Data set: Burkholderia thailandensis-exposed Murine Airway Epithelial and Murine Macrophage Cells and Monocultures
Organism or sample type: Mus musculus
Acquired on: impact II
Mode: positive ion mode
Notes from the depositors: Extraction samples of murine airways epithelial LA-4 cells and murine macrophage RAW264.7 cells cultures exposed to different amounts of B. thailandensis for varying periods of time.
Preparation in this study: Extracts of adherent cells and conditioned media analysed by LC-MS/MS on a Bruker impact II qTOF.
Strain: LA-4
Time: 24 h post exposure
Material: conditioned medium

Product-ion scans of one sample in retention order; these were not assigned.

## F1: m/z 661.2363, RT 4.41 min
#ProductMz;RelativeIntensity
128.0527;89
136.0757;39
160.0429;71
174.0581;386
177.1024;62
263.1211;71
309.1266;1000
353.1162;152

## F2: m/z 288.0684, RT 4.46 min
#ProductMz;RelativeIntensity
74.0237;71
114.0373;405
120.0112;160
122.0270;145
151.9833;196
160.0426;1000
176.0698;117
195.0261;46
217.0645;112
241.0309;348

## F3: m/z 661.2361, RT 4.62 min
#ProductMz;RelativeIntensity
128.0528;82
136.0755;43
160.0428;74
174.0584;370
177.1024;60
263.1214;71
309.1268;1000
353.1165;151

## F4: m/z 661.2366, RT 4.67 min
#ProductMz;RelativeIntensity
128.0533;96
136.0760;36
160.0430;78
174.0583;386
177.1024;69
263.1214;72
309.1268;1000
353.1167;155

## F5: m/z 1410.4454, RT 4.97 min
#ProductMz;RelativeIntensity
160.0425;49
309.1267;76
353.1169;1000
354.1197;201
705.2252;148

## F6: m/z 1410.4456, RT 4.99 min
#ProductMz;RelativeIntensity
160.0426;49
309.1269;83
353.1166;1000
354.1195;195
705.2245;150

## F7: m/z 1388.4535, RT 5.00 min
#ProductMz;RelativeIntensity
160.0421;56
309.1268;564
353.1164;1000
661.2353;116
705.2252;171
1057.3357;37

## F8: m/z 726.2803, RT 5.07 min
#ProductMz;RelativeIntensity
116.0708;161
128.0529;85
136.0756;44
160.0426;467
174.0583;457
177.1024;77
217.0638;75
253.1313;78
263.1216;76
309.1268;393
353.1165;1000
374.1709;106

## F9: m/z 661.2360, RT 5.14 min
#ProductMz;RelativeIntensity
128.0529;101
136.0759;45
160.0424;104
174.0585;396
177.1025;68
263.1217;62
309.1266;1000
353.1163;163

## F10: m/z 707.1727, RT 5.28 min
#ProductMz;RelativeIntensity
114.0370;38
128.0525;128
136.0757;47
160.0426;654
174.0581;527
177.1022;95
217.0635;95
263.1223;79
309.1265;510
335.1055;54
353.1161;1000
355.1164;77

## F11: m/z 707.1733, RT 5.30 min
#ProductMz;RelativeIntensity
128.0528;117
136.0756;54
160.0427;621
174.0583;473
177.1024;87
217.0640;87
263.1210;87
309.1266;495
335.1049;44
353.1162;1000
355.1171;55
357.0860;32

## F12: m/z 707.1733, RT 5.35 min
#ProductMz;RelativeIntensity
128.0529;148
160.0427;591
174.0584;503
177.1024;89
217.0645;94
263.1213;99
309.1269;471
335.1058;45
353.1164;1000
355.1163;65

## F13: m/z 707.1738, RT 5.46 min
#ProductMz;RelativeIntensity
128.0529;108
160.0428;598
174.0589;527
177.1022;101
217.0645;105
309.1267;533
353.1167;1000
355.1157;64

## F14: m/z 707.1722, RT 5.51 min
#ProductMz;RelativeIntensity
100.0394;32
128.0528;200
160.0428;714
174.0584;591
177.1024;99
309.1262;511
353.1164;1000

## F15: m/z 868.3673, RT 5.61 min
#ProductMz;RelativeIntensity
72.0807;32
118.0871;75
175.1081;154
232.1291;62
271.1409;36
284.0884;39
289.1508;178
355.0642;84
418.1929;58
504.1585;177
519.2395;58
868.3666;1000

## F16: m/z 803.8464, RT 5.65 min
#ProductMz;RelativeIntensity
72.0809;48
118.0869;135
175.1079;266
232.1288;84
289.1512;192
375.1153;252
519.2422;75
794.8422;66
803.8473;1000

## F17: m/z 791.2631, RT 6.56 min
#ProductMz;RelativeIntensity
114.0373;39
160.0427;1000
176.0702;101
217.0642;236
266.1026;71
335.1060;235
367.1317;286
425.1366;715

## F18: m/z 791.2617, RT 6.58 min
#ProductMz;RelativeIntensity
114.0362;32
160.0427;1000
176.0704;99
217.0642;193
220.0425;76
266.1027;87
335.1060;234
367.1319;197
425.1376;717

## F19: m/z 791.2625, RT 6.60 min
#ProductMz;RelativeIntensity
160.0426;1000
176.0703;98
217.0643;221
266.1015;93
335.1064;249
367.1324;221
425.1374;781

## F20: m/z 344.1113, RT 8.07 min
#ProductMz;RelativeIntensity
70.0655;43
91.0543;1000
114.0369;307
160.0424;644
174.0578;189
217.0642;178

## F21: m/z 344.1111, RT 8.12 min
#ProductMz;RelativeIntensity
91.0542;1000
114.0371;300
128.0527;263
160.0427;618
174.0585;185
202.0316;48
217.0638;194
309.1281;92

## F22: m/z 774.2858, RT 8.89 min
#ProductMz;RelativeIntensity
228.1623;41
435.2578;357
774.2847;1000

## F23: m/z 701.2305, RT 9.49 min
#ProductMz;RelativeIntensity
90.0556;87
114.0368;323
128.0519;83
160.0425;723
171.0586;103
174.0583;181
186.0583;452
187.0861;210
200.0391;50
203.0836;403
217.0644;397
261.1066;79
289.1002;156
309.1272;158
321.1263;467
335.1061;171
367.1322;540
494.1405;144
701.2299;1000

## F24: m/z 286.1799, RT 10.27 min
#ProductMz;RelativeIntensity
130.0644;48
159.0678;202
162.0555;116
184.0749;151
238.2533;115
286.1798;1000

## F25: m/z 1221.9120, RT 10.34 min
#ProductMz;RelativeIntensity
102.0548;302
201.1238;244
216.0979;385
259.0935;432
288.1550;532
312.1195;826
315.1665;239
329.1818;202
385.2316;207
441.1635;1000
528.1921;294
755.3203;425

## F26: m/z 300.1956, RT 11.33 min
#ProductMz;RelativeIntensity
144.0801;55
172.0754;118
184.0748;96
198.0910;116
300.1952;1000

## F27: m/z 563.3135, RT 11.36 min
#ProductMz;RelativeIntensity
104.1073;1000
146.9819;208
343.1933;34
507.2493;331
563.3114;423

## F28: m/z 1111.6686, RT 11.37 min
#ProductMz;RelativeIntensity
104.1070;818
184.0731;968
507.2493;34
526.3304;55
544.3400;820
550.3295;53
566.3217;40
568.3400;735
1109.6522;33
1111.6705;1000

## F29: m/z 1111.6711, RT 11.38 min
#ProductMz;RelativeIntensity
104.1071;841
184.0734;971
258.1110;30
526.3297;55
544.3401;800
550.3292;49
566.3226;32
568.3402;706
1109.6555;30
1111.6721;1000

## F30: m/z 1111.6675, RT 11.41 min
#ProductMz;RelativeIntensity
104.1071;889
184.0734;997
526.3298;43
544.3406;672
550.3306;49
568.3402;613
1109.6558;60
1111.6715;1000

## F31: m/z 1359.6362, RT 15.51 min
#ProductMz;RelativeIntensity
691.3125;1000
692.3159;333
1359.6345;345

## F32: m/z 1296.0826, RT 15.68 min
#ProductMz;RelativeIntensity
637.3046;43
659.2862;1000
660.2900;344
661.2925;72
977.9360;235
1293.6062;36

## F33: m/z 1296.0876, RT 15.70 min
#ProductMz;RelativeIntensity
637.3062;67
659.2870;1000
660.2899;325
977.9395;158
1293.5992;50

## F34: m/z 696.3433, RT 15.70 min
#ProductMz;RelativeIntensity
147.1167;65
239.0466;42
337.0236;199
393.0865;344
525.1805;224
581.2432;414
637.3045;1000
659.2858;118

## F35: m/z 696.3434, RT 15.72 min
#ProductMz;RelativeIntensity
147.1169;58
239.0460;35
337.0236;212
393.0860;324
525.1797;249
581.2418;473
637.3043;1000
659.2864;125

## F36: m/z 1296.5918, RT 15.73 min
#ProductMz;RelativeIntensity
637.3065;62
659.2871;1000
660.2905;351
977.9376;184
1293.5980;50
1296.5876;504

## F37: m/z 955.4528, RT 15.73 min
#ProductMz;RelativeIntensity
581.2433;300
637.3050;1000

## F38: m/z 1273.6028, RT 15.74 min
#ProductMz;RelativeIntensity
581.2426;147
637.3054;1000
638.3087;365
1273.6006;325

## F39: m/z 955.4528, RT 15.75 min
#ProductMz;RelativeIntensity
581.2422;285
637.3043;1000

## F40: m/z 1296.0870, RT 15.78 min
#ProductMz;RelativeIntensity
637.3049;37
659.2872;1000
660.2903;335
661.2932;66
977.9366;182

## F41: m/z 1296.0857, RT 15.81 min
#ProductMz;RelativeIntensity
637.3069;50
659.2880;1000
660.2913;346
661.2944;72
977.9370;187

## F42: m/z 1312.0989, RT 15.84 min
#ProductMz;RelativeIntensity
637.3062;70
659.2875;1000
660.2908;322
675.2618;33
691.3129;729
977.4348;190
993.9487;139
1295.5830;150
1309.6206;57
1312.0990;853

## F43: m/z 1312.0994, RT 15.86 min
#ProductMz;RelativeIntensity
637.3055;47
659.2878;1000
691.3138;729
977.9395;175
993.4500;140
1295.5874;172
1312.1013;878

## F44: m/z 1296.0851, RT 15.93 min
#ProductMz;RelativeIntensity
659.2867;1000
660.2903;336
977.9366;196

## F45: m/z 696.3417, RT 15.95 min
#ProductMz;RelativeIntensity
147.1164;45
337.0233;237
393.0873;280
525.1801;189
581.2441;438
637.3040;1000
659.2858;550

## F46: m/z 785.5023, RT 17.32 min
#ProductMz;RelativeIntensity
86.0965;39
184.0730;702
315.1053;411
493.3866;213
639.4432;77
782.5660;65
785.5007;1000

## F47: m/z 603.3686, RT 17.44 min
#ProductMz;RelativeIntensity
76.0393;45
114.0376;54
160.0423;340
202.0315;57
217.0638;321
603.3681;1000

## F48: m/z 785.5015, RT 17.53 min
#ProductMz;RelativeIntensity
86.0965;39
146.9814;55
184.0730;1000
315.1046;219
333.1161;42
493.3857;119
559.3120;34
785.4991;603

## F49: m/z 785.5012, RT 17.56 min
#ProductMz;RelativeIntensity
86.0968;43
184.0733;1000
315.1048;250
493.3862;127
559.3088;43
785.4990;645

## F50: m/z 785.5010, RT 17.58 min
#ProductMz;RelativeIntensity
184.0730;1000
315.1053;212
333.1159;35
493.3863;116
559.3084;41
785.4995;619

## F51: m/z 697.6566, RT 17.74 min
#ProductMz;RelativeIntensity
86.0962;37
184.0729;833
360.3228;1000

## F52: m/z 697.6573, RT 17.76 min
#ProductMz;RelativeIntensity
86.0963;45
184.0728;1000
360.3225;506

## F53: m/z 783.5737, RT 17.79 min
#ProductMz;RelativeIntensity
184.0725;400
301.1405;64
393.2961;1000
413.2648;512

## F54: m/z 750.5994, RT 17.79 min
#ProductMz;RelativeIntensity
184.0733;105
301.1393;130
413.2647;1000

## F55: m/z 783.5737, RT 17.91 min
#ProductMz;RelativeIntensity
86.0967;33
184.0731;1000
393.2967;521
413.2659;246

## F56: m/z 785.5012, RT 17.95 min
#ProductMz;RelativeIntensity
86.0962;38
184.0733;1000
393.2972;165
413.2664;79
785.5002;141

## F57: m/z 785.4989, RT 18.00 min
#ProductMz;RelativeIntensity
184.0730;1000
393.2977;83
413.2647;51
785.5016;187

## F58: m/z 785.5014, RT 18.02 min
#ProductMz;RelativeIntensity
86.0973;37
184.0735;1000
315.1058;85
413.2669;41
785.5013;227

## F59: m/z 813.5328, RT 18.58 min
#ProductMz;RelativeIntensity
86.0966;36
184.0734;1000
315.1045;92
521.4194;47
813.5334;249

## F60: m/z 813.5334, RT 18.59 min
#ProductMz;RelativeIntensity
86.0970;33
184.0734;1000
315.1057;140
521.4184;65
813.5330;340
